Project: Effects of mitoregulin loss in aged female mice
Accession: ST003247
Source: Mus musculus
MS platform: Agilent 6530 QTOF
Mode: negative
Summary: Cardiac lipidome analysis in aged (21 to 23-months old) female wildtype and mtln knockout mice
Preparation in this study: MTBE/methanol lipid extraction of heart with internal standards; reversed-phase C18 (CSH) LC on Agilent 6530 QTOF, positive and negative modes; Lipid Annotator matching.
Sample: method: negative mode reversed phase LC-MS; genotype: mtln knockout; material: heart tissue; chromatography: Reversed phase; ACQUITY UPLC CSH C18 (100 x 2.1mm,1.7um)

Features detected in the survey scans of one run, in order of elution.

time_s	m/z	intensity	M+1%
581	316.7	3.6e2	-
581	719.7	3.5e2	-
581	183.0	3.0e2	-
583	886.7	4.3e2	-
584	780.6	2.7e2	-
585	818.6	3.0e2	-
586	670.6	3.1e2	-
588	758.6	4.5e2	-
591	872.7	4.1e2	-
591	709.6	3.0e2	-
591	877.7	5.1e2	-
593	914.7	4.6e2	-
593	687.5	3.4e2	-
594	862.4	4.6e2	66
594	779.6	2.5e2	-
595	645.3	2.7e2	-
595	749.5	3.2e2	-
596	811.6	3.8e2	-
598	807.6	3.1e2	-
600	820.6	3.9e2	-
600	183.0	3.4e2	-
600	316.7	3.1e2	-
608	644.6	5.5e2	-
608	701.6	2.4e2	-
609	691.5	3.6e2	-
610	720.6	5.3e2	-
610	874.7	4.1e2	-
610	924.6	3.8e2	-
613	786.5	5.4e2	43
613	885.7	3.4e2	-
614	609.6	4.0e2	-
615	747.6	4.2e2	-
616	758.6	2.9e2	-
617	722.6	3.6e2	-
617	849.7	3.3e2	-
622	751.6	3.9e2	-
622	316.7	2.8e2	-
623	691.5	5.2e2	-
623	938.7	4.7e2	-
623	796.5	4.3e2	-
623	877.6	4.0e2	-
623	810.5	3.7e2	-
625	932.5	3.4e2	-
625	722.5	3.3e2	-
625	527.4	3.9e2	-
625	664.6	3.3e2	-
626	654.6	3.6e2	-
626	181.1	3.4e2	-
627	325.2	3.4e2	-
627	100.9	3.2e2	-
627	311.2	4.2e2	-
629	715.6	3.5e2	-
630	688.6	3.8e2	-
630	836.6	4.3e2	-
630	736.6	3.2e2	-
631	846.7	4.3e2	-
631	745.6	3.6e2	-
632	765.5	3.8e2	-
632	768.5	3.1e2	-
632	742.5	3.0e2	-
633	938.6	4.1e2	74
636	650.6	5.1e2	-
638	760.6	4.3e2	-
640	695.6	3.3e2	-
640	1057.7	3.0e2	-
645	443.2	3.9e2	-
645	834.6	2.9e2	-
647	719.5	3.2e2	-
649	856.6	2.9e2	-
649	183.0	2.9e2	-
650	316.7	4.4e2	-
650	685.6	2.8e2	-
652	815.5	3.0e2	-
655	707.6	3.6e2	-
656	749.6	4.4e2	-
659	876.6	3.4e2	-
661	751.5	4.1e2	-
662	491.4	5.1e2	-
663	890.7	3.2e2	-
664	834.6	3.1e2	-
664	767.5	2.9e2	-
664	853.6	2.4e2	-
665	211.9	4.9e2	-
665	773.5	2.7e2	-
666	796.6	4.6e2	-
666	916.7	3.7e2	-
666	379.3	2.9e2	-
667	147.0	2.8e2	-
669	586.3	3.1e2	-
670	691.5	2.8e2	-
671	763.6	5.1e2	-
673	682.6	3.4e2	-
676	803.6	5.0e2	-
677	652.6	4.9e2	-
677	808.6	3.3e2	-
679	1592.0	3.9e2	114
684	834.6	2.7e2	-
686	792.6	4.3e2	-
686	443.2	3.8e2	-
686	183.0	2.9e2	-
686	874.6	2.8e2	-
687	828.6	2.4e2	-
692	1493.9	4.2e2	69
695	761.7	3.4e2	-
702	211.9	5.5e2	-
702	147.0	3.4e2	-
706	780.6	3.8e2	-
708	316.7	3.0e2	-
708	777.5	2.8e2	-
708	827.6	2.5e2	-
709	874.6	2.6e2	-
710	1521.0	4.7e2	59
710	691.5	2.6e2	-
710	887.5	2.4e2	-
716	586.3	3.8e2	-
720	748.7	3.4e2	-
721	778.6	2.8e2	-
721	443.2	4.1e2	-
721	680.7	4.0e2	-
722	776.5	3.7e2	-
722	887.5	2.7e2	-
723	772.5	3.8e2	-
723	760.5	3.9e2	-
723	761.0	3.4e2	-
723	1500.0	2.7e2	-
726	316.7	2.5e2	-
731	1156.3	3.3e2	-
734	792.5	2.5e2	-
738	806.6	3.5e2	-
738	827.6	3.0e2	-
739	443.2	3.6e2	-
740	1520.0	5.0e2	104
745	887.5	3.8e2	-
745	772.5	3.3e2	-
746	776.5	3.0e2	-
746	762.0	2.6e2	-
747	874.6	2.4e2	-
748	827.6	3.7e2	-
748	792.5	3.1e2	-
748	1002.7	3.0e2	-
750	778.6	2.9e2	-
760	862.7	5.4e2	70
761	737.5	3.9e2	-
762	738.0	3.4e2	-
762	1499.0	2.8e2	-
765	585.3	3.5e2	-
765	1498.0	3.4e2	-
768	316.7	2.9e2	-
770	748.5	3.0e2	-
770	772.5	2.6e2	-
784	1165.4	4.5e2	-
784	1164.9	3.0e2	100
784	231.9	3.0e2	-
785	738.5	4.1e2	-
785	772.5	3.0e2	-
789	792.5	3.6e2	-
790	130.0	2.9e2	-
790	181.1	2.8e2	-
794	805.6	2.9e2	-
802	1428.0	5.3e2	73
804	1454.0	5.3e2	-
806	1455.0	4.2e2	-
807	181.0	5.5e2	-
811	491.4	3.4e2	-
812	233.0	2.3e2	-
813	249.0	5.0e2	-
813	119.0	3.5e2	-
814	103.0	3.2e2	-
815	585.3	2.8e2	-
817	378.3	3.8e2	-
817	976.8	3.5e2	-
818	130.0	5.4e2	-
832	194.9	4.4e2	-
835	774.5	2.6e2	-
837	233.0	3.6e2	-
837	119.0	3.2e2	-
839	405.3	3.5e2	-
839	103.0	3.5e2	-
840	175.0	3.8e2	-
842	491.4	3.9e2	-
843	855.6	3.0e2	-
843	316.9	3.0e2	-
843	585.3	2.7e2	-
851	958.9	4.2e2	-
853	380.7	3.2e2	-
858	262.9	2.6e2	-
863	130.0	5.2e2	-
863	405.3	3.5e2	-
863	249.0	5.4e2	-
863	491.4	3.9e2	-
864	103.0	4.4e2	-
865	379.3	3.7e2	-
868	868.6	2.4e2	-
870	194.9	4.0e2	-
871	491.4	3.0e2	-
873	772.5	3.8e2	-
873	827.6	3.5e2	-
874	778.6	3.3e2	-
874	874.6	3.0e2	-
874	775.5	2.9e2	-
